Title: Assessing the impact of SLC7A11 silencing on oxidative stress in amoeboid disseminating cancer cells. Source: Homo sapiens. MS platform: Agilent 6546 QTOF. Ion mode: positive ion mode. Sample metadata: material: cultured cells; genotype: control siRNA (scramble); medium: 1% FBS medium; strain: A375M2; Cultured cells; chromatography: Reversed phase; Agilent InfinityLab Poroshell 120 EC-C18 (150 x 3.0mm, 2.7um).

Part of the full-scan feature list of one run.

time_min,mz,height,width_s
6.80,152.056,8.0e3,6
6.80,862.059,8.0e3,5
6.80,173.091,7.7e3,5
6.80,524.058,7.7e3,4
6.80,254.186,7.5e3,4
6.80,197.128,7.1e3,7
6.80,453.318,7.0e3,6
6.80,231.134,6.9e3,5
6.80,348.069,6.3e3,6
6.80,755.978,6.3e3,4
6.80,586.030,6.2e3,4
6.80,241.079,6.1e3,5
6.80,111.007,6.1e3,4
6.80,116.070,6.0e3,9
6.80,450.016,5.5e3,4
6.80,840.078,5.5e3,5
6.80,247.129,5.2e3,9
6.82,229.118,8.4e3,5
6.82,428.925,6.7e3,5
6.82,188.091,6.2e3,5
6.82,186.075,5.9e3,4
6.82,144.065,5.8e3,28
6.82,244.129,5.6e3,4
6.82,167.081,5.5e3,11
6.82,363.092,5.3e3,4
6.82,187.107,5.2e3,7
6.84,110.060,2.2e4,13
6.84,332.944,1.3e4,16
6.85,124.076,1.6e4,5
6.85,343.960,1.4e4,5
6.85,110.975,1.2e4,8
6.85,277.079,1.0e4,12
6.85,127.058,8.8e3,19
6.85,237.085,7.3e3,7
6.85,370.891,7.1e3,7
6.85,215.102,6.4e3,12
6.85,157.069,5.4e3,10
6.85,365.941,5.3e3,4
6.87,129.102,9.6e3,7
6.87,115.075,6.0e3,12
6.87,138.066,5.9e3,7
6.87,167.996,5.5e3,4
6.87,523.981,5.2e3,13
6.89,143.081,1.8e4,12
6.89,348.121,1.5e4,18
6.89,254.112,7.1e3,13
6.89,276.094,6.8e3,12
6.89,683.976,5.5e3,12
6.90,486.034,2.2e4,11
6.90,202.180,2.1e4,6
6.90,154.083,1.1e4,9
6.90,370.103,5.7e3,9
6.90,186.021,5.3e3,7
6.92,316.087,1.9e4,10
6.92,231.097,1.4e4,6
6.92,508.011,1.3e4,11
6.92,424.101,8.3e3,6
6.92,492.048,5.8e3,10
6.92,529.998,5.5e3,13
6.94,310.077,1.3e4,12
6.94,253.079,1.3e4,6
6.94,116.089,9.6e3,16
6.94,661.996,5.8e3,14
6.94,241.116,5.3e3,8
6.94,450.812,5.2e3,8
6.95,195.112,1.2e4,6
6.99,134.099,1.1e4,15
7.00,366.040,9.2e3,6
7.02,322.076,2.1e4,6
7.02,535.986,2.1e4,5
7.02,156.076,1.8e4,9
7.02,241.154,1.7e4,12
7.02,162.066,1.4e4,7
7.02,360.024,1.3e4,4
7.02,194.044,1.0e4,4
7.02,557.967,8.8e3,6
7.02,304.065,8.7e3,4
7.02,258.061,7.4e3,5
7.02,542.002,7.3e3,4
7.02,237.134,6.7e3,6
7.02,212.054,6.4e3,8
7.02,711.948,6.0e3,5
7.02,137.045,5.6e3,8
7.02,453.170,5.5e3,6
7.02,236.909,5.5e3,21
7.02,276.070,5.3e3,4
7.04,193.097,2.3e4,10
7.04,303.106,1.5e4,10
7.04,268.103,1.2e4,5
7.04,280.097,1.0e4,22
7.05,107.049,2.3e4,4
7.05,327.079,2.3e4,5
7.05,105.044,2.1e4,5
7.05,118.065,1.7e4,4
7.05,395.991,1.6e4,5
7.05,339.202,1.6e4,15
7.05,103.054,1.4e4,5
7.05,204.062,1.4e4,5
7.05,137.059,1.3e4,6
7.05,435.208,9.0e3,5
7.05,417.972,8.7e3,5
7.05,117.057,7.7e3,3
7.05,457.190,6.7e3,8
7.05,305.097,6.7e3,4
7.05,226.045,6.5e3,4
7.05,148.060,6.0e3,5
7.07,453.317,1.8e4,5
7.07,457.188,6.6e3,7
7.07,108.080,5.7e3,7
7.09,343.233,8.8e3,5
7.10,156.980,8.8e3,8
7.10,376.906,8.2e3,37
7.10,170.048,7.6e3,9
7.10,440.861,7.1e3,14
7.10,420.856,6.6e3,41
7.12,216.054,1.6e4,11
7.12,272.134,1.3e4,12
7.12,396.896,1.1e4,37
7.12,418.878,1.0e4,267
7.12,456.826,9.2e3,32
7.12,288.074,8.9e3,8
7.12,354.925,8.8e3,8
7.12,352.016,7.6e3,10
7.12,508.000,7.4e3,19
7.14,273.127,2.2e4,5
7.14,154.083,1.9e4,8
7.14,486.033,1.6e4,7
7.14,316.087,1.5e4,6
7.14,310.077,1.5e4,6
7.14,227.121,1.0e4,6
7.14,332.023,9.8e3,10
7.14,508.012,9.6e3,7
7.14,610.807,9.5e3,31
7.14,383.959,7.9e3,10
7.14,543.955,7.7e3,10
7.14,499.088,7.0e3,8
7.14,477.106,6.4e3,8
7.14,354.006,6.0e3,9
7.14,308.065,5.2e3,10
7.15,301.142,1.1e4,8
7.15,330.034,1.1e4,11
7.15,226.128,6.9e3,4
7.15,465.317,5.7e3,9
7.15,565.937,5.5e3,10
7.17,367.993,1.9e4,11
7.17,389.976,8.1e3,14
7.17,200.076,7.5e3,9
7.17,250.092,6.5e3,7
7.19,176.065,1.4e4,11
7.19,199.071,7.2e3,9
7.20,110.071,1.6e4,5
7.20,109.063,1.4e4,6
7.20,557.094,7.4e3,14
7.20,316.113,6.5e3,10
7.20,259.091,5.4e3,7
7.22,211.117,1.1e4,20
7.22,258.115,9.6e3,21
7.22,213.086,8.6e3,8
7.22,282.138,5.9e3,6
7.24,239.102,2.0e4,10
7.24,355.142,1.9e4,6
7.24,159.065,9.1e3,6
7.25,249.134,1.3e4,7
7.25,183.112,1.2e4,19
7.25,155.081,1.1e4,25
7.25,328.197,1.0e4,8
7.25,311.153,9.8e3,7
7.25,401.213,8.3e3,11
7.27,318.965,1.0e4,16
7.27,157.097,6.7e3,18
7.27,590.802,6.1e3,9
7.29,109.005,2.4e4,6
7.29,289.076,1.1e4,15
7.31,459.023,1.8e4,12
7.31,182.057,1.2e4,6
7.31,256.165,8.8e3,8
7.32,199.116,2.1e4,20
7.32,634.986,6.9e3,17
7.32,481.004,6.3e3,15
7.32,239.034,6.0e3,9
7.34,200.111,2.7e4,19
7.34,267.106,1.2e4,14
7.34,374.915,1.1e4,82
7.34,396.896,9.9e3,51
7.34,270.059,7.6e3,7
7.36,169.133,9.4e3,17
7.36,153.102,7.7e3,12
7.36,248.088,5.3e3,4
7.37,196.125,2.2e4,16
7.37,181.106,1.0e4,18
7.37,455.028,9.5e3,16
7.37,662.980,7.2e3,8
7.37,212.046,6.0e3,5
7.37,198.962,5.9e3,76
7.39,156.065,2.6e4,6
7.39,264.114,2.6e4,10
7.39,167.081,2.5e4,9
7.39,213.123,2.0e4,9
7.39,285.081,1.9e4,8
7.39,279.073,1.3e4,8
